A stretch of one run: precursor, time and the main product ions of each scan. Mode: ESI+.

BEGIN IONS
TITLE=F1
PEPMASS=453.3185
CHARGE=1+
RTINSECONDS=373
60.0460 18
98.0200 20
171.0626 160
173.0778 39
215.0887 303
219.8044 27
258.1913 22
453.3150 999
END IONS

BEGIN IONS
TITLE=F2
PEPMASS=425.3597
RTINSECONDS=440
63.0550 34
74.9758 36
90.9764 68
117.9877 39
155.8504 44
207.0623 130
281.1354 402
309.1292 105
365.1932 999
369.1495 53
425.3600 820
END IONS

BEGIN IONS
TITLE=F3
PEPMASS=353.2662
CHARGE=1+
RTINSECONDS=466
80.9479 108
81.0698 60
88.0705 42
90.9766 146
95.0728 36
158.9641 52
258.8338 43
353.2657 999
END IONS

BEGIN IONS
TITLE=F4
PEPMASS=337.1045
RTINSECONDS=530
64.9777 752
184.8441 38
188.9793 36
200.9528 113
337.1046 999
END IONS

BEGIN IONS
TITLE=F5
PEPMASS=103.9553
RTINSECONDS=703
62.9294 999
87.9220 24
96.9073 26
103.9561 30
END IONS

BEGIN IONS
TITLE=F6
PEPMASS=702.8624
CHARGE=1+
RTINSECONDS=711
58.9319 12
84.9483 13
90.9766 444
158.9640 542
226.9513 999
294.9387 46
362.9258 102
572.1002 18
671.1448 18
END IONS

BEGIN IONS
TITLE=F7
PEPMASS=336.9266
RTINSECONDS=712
64.9777 999
90.9767 22
158.9642 11
200.9519 153
END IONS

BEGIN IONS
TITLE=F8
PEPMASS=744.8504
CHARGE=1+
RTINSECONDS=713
64.9777 561
66.9281 33
90.9767 67
127.1216 34
158.9644 52
188.0658 47
200.9518 999
226.9516 70
336.9266 302
404.9163 55
519.8314 49
END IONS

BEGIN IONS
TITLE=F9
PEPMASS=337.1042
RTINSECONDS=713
64.9777 999
90.9765 13
137.1396 10
200.9520 154
285.9808 12
337.1043 377
END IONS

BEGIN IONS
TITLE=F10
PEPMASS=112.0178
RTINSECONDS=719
59.9307 13
70.9420 999
79.9965 18
88.0042 55
88.9523 717
89.0019 805
97.0095 23
98.0071 415
106.9628 223
107.0122 13
END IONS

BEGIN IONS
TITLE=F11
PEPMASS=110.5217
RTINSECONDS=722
72.9372 41
77.9988 155
87.0040 999
88.0040 174
90.9475 49
96.0091 56
97.0094 69
99.0133 10
108.9581 26
END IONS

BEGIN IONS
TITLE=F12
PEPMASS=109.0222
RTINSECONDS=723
51.9405 24
67.9351 999
68.9430 34
70.9420 24
72.9373 52
74.9978 21
77.0012 97
85.9455 49
86.0064 903
87.0040 14
88.9523 28
90.9476 48
95.0115 93
103.9558 42
106.9630 14
END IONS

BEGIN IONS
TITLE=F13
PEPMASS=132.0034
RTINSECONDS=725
60.0812 22
62.9294 250
72.9373 999
73.0285 37
80.9925 13
88.0042 463
89.0019 171
90.9032 196
90.9476 702
97.0094 250
98.0072 87
99.0031 236
100.0138 19
100.0243 21
103.9554 22
104.0087 13
108.9138 32
108.9581 219
113.9636 681
115.9640 85
116.9717 18
117.9594 27
121.9660 193
122.0191 465
126.9244 18
132.0027 13
END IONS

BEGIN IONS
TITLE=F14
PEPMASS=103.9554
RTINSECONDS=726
58.0656 38
60.9580 21
60.9868 53
62.9294 433
78.9971 147
90.0195 12
97.0075 999
99.0032 66
END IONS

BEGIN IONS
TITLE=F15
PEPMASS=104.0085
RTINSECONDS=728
58.0655 27
60.9581 16
60.9868 40
62.9294 319
78.9971 131
97.0075 999
99.0031 58
END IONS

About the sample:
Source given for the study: environmental samples
MS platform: Q Exactive
Preparation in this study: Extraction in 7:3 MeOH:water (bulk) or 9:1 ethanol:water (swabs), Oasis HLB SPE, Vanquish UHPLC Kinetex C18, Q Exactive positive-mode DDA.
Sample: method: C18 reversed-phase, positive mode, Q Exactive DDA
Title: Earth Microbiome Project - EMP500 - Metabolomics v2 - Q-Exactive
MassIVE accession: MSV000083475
